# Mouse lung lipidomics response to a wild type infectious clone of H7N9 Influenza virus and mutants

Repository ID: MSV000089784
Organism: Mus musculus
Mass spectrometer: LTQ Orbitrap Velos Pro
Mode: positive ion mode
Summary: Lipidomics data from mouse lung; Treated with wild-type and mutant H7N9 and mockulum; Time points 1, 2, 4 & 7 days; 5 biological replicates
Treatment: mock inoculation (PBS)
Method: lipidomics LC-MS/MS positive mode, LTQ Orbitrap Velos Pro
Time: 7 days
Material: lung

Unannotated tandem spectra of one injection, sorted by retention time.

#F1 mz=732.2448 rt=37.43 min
183.9984,100.0 447.0832,23.4 431.0576,16.2 669.2368,12.6 373.0453,11.7 430.1703,9.8 357.0594,9.7 446.1256,8.8 445.1264,8.5 521.2546,7.4 714.6138,6.9 429.1207,5.5 371.0839,5.4 355.0327,5.2

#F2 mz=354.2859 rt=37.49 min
103.0705,100.0 175.0689,72.3 337.2263,38.5 267.0423,11.9 336.2330,10.1 309.2127,5.5

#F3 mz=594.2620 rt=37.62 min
489.0211,100.0 356.9774,66.1 446.8624,60.0 429.1034,47.6 459.0959,41.3 549.4357,14.4 576.3748,12.3 341.0281,9.6 503.2466,8.3 577.2390,7.5 399.1432,6.3 398.4458,5.8 531.4037,5.2 487.3972,5.1

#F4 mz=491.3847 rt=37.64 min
473.2928,100.0 403.0664,46.6 446.3272,39.5 431.1443,29.0 474.3101,25.6 433.2917,12.2 483.0728,11.8 404.0665,11.5 475.1468,11.5 401.0088,11.2 432.0141,10.8 386.3032,9.6 177.1275,8.0 429.4552,7.0

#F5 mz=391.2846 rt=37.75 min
279.0803,100.0 148.9258,93.9 113.0643,33.7 260.9924,22.7 166.9399,17.1 373.3285,6.4 346.1275,2.0

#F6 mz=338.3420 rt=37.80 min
321.2682,100.0 303.2666,37.7 293.1760,29.3 320.1837,25.8 240.2694,12.5 226.2859,8.2 302.1403,7.8 100.1238,6.7 279.0774,6.6 280.1151,6.4 294.2333,6.2 292.1876,5.6 275.1665,5.2 195.1376,4.9

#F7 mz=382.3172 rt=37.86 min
103.0248,100.0 175.0496,52.8 364.4000,22.4 337.3256,18.6 365.3449,7.2 336.3941,4.4 322.3911,3.5 309.3501,3.3 346.3955,3.2 323.3658,3.0 326.3906,3.0 347.3554,2.4 284.2737,2.3 324.6763,2.3

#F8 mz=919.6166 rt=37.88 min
832.6017,100.0 901.7385,77.0 856.8651,53.1 487.4088,50.5 645.7356,36.0 845.6266,35.6 788.6021,34.5 770.3796,34.1 219.1509,33.5 731.8304,31.7 843.6051,31.0 813.6163,30.2 859.7819,30.0 634.2118,29.9

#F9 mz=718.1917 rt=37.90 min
655.1129,100.0 507.1543,15.0 639.1474,9.8 700.6128,6.5 184.0166,6.2 699.9624,5.3 575.6495,4.7 581.1830,4.4 491.1924,4.1 506.2138,4.1 373.0776,3.6 638.4973,3.5 577.5699,2.7 371.1955,2.5

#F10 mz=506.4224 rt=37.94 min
461.2924,100.0 488.4163,27.1 419.2887,24.9 443.2864,21.0 155.1610,19.6 489.3964,17.7 490.2104,13.0 462.0407,12.0 446.5263,7.7 448.4417,6.8 425.2858,6.6 409.3429,5.2 284.0042,4.7 376.2936,4.6

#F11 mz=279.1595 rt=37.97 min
205.0414,100.0 149.0610,30.4 261.3219,18.4 167.0648,8.3 223.0308,3.5 219.2165,3.5 221.1904,3.4 233.2363,3.3 251.2758,2.4

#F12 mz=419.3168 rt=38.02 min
275.0615,100.0 127.0579,49.8 148.9237,22.6 293.1111,20.8 261.0503,13.7 85.1083,12.9 401.2899,11.1 289.0490,11.1 71.1057,7.4 141.1664,4.8 113.0678,4.2 265.2103,4.0 374.2224,2.5

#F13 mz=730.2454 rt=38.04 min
429.0724,100.0 445.1234,89.6 371.1768,64.9 667.1492,64.2 355.0505,35.6 223.0662,20.2 712.5371,18.9 297.0668,18.8 519.1635,16.3 281.0625,15.7 589.5902,10.9 184.1258,10.1 713.6389,7.0 207.0279,6.8

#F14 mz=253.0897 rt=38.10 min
235.1495,100.0 211.0779,64.2 194.9925,49.8 217.2166,24.4 193.1010,17.0 207.1766,9.7 197.1753,7.1 137.1105,5.6 208.0959,5.3 236.1707,5.0 123.0532,4.7 151.1709,3.4 135.0762,3.4 127.1659,3.1

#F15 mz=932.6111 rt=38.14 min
847.5966,100.0 914.4542,95.0 915.2065,62.1 450.2432,60.6 870.4462,55.0 872.5743,49.3 669.7010,41.4 869.5447,34.0 381.1868,33.6 648.5698,31.2 818.8401,28.9 296.1494,27.3 871.7166,26.6 809.3853,26.5

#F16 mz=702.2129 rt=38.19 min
685.6639,100.0 684.6953,85.6 184.1184,46.2 371.2966,39.8 445.1952,37.8 666.9394,37.7 561.5624,35.8 604.6479,35.6 683.7409,29.6 642.5459,28.6 657.3298,28.4 667.6449,28.4 643.7060,27.2 364.2647,27.0

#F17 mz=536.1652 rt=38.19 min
299.0621,100.0 281.0514,75.7 149.0450,56.0 415.0370,44.5 344.9765,23.3 359.0287,16.5 167.0555,14.3 221.0844,12.2 223.0636,10.7 341.0181,9.8 239.0949,5.8 326.9663,5.7 147.0658,3.9 225.0430,3.5

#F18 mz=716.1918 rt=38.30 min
653.1411,100.0 505.0858,22.1 637.1212,12.1 489.0732,6.8 371.1552,5.8 697.8828,5.1 579.2340,4.5 653.8038,3.5 699.6265,3.5 357.1227,3.1 698.6564,2.6 575.5869,2.5 415.1187,2.0

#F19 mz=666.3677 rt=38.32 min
621.3099,100.0 509.1844,41.0 565.2482,10.8 279.1144,9.1 453.1227,8.5 335.1767,8.5 271.2058,6.7 433.1534,6.5 223.0512,3.3 184.0734,3.1 215.1433,2.0

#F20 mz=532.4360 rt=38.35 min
100.1123,100.0 375.1721,58.8 431.2317,13.0 319.1126,9.6 126.0245,6.9 183.0071,6.5 461.2504,6.1 112.8762,6.1 106.0270,5.8 188.2195,5.1

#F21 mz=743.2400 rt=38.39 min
433.2225,100.0 725.6350,57.2 683.4808,25.4 645.6949,22.0 602.5371,20.2 431.1252,15.4 698.4463,13.9 525.3259,12.5 600.5165,9.0 458.6989,8.6 724.6942,7.9 644.6374,6.9 654.9600,6.5 415.2217,6.0

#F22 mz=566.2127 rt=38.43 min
521.4850,100.0 548.2551,90.5 372.0768,54.8 503.5220,46.5 506.4006,36.2 371.0665,34.4 429.1243,28.2 510.1823,20.6 549.1026,19.1 468.4271,19.0 481.0687,18.4 508.3906,17.5 478.1909,16.1 445.2918,14.1

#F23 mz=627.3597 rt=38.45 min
341.2852,100.0 195.0638,19.4 609.4773,17.8 610.3616,12.7 569.4437,8.4 564.5432,7.4 608.6104,7.3 269.2268,6.2 567.2708,5.2 343.2310,4.8 540.9654,3.5 563.5413,3.5 618.9877,3.4 497.3891,3.4

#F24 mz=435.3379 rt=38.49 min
98.9843,100.0 149.0235,12.6 150.0266,11.5 210.9504,5.4 109.1014,3.7 95.0862,3.6 151.0283,3.5 212.9485,3.5 135.1173,2.7 343.8248,2.5 239.0382,2.2 163.1503,2.2 198.0585,2.1 325.8819,2.1

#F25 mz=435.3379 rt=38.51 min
417.3210,100.0 322.9102,68.4 127.0431,61.7 277.1483,52.9 290.1747,52.7 142.0763,47.0 291.1477,46.2 276.1559,45.6 141.0119,45.1 295.1656,33.0 308.1438,31.0 294.1916,29.5 320.9898,29.5 324.9160,23.4

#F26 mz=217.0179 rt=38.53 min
175.9161,100.0 173.1197,91.3 199.1680,81.4 157.1721,64.2 155.0501,49.2 189.2177,20.3 161.2077,19.9 200.0636,19.3 143.1059,13.3 174.1339,12.7 184.9598,10.5 159.0590,8.9 158.0408,8.6 111.0524,6.3

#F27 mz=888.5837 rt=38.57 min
703.6783,100.0 801.6503,78.3 455.2866,56.5 800.5775,47.2 456.3929,44.9 857.7046,34.9 799.5330,18.4 871.6489,16.6 783.7386,13.8 870.6416,13.6 529.9274,11.2 790.7546,10.9 856.6381,10.7 787.6798,9.9

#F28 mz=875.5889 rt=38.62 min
690.6304,100.0 857.5521,45.9 815.6125,29.0 789.5804,21.3 817.7051,21.2 790.4723,19.5 788.6409,16.3 787.6467,14.0 742.6157,10.7 829.8502,9.7 745.4130,9.4 793.4384,9.3 718.7612,8.9 830.4813,8.7

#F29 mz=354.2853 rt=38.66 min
103.0245,100.0 175.0317,70.7 337.1812,39.2 336.3697,12.8 309.1690,6.3 266.9144,5.6

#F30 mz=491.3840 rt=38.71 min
446.3374,100.0 473.3979,78.6 403.0788,31.6 433.2352,16.2 417.2206,14.3 431.3820,13.4 474.4153,11.4 428.2769,11.1 447.5383,10.5 445.3310,7.6 392.3802,7.4 401.8934,6.3 361.4219,6.2 391.4305,5.5
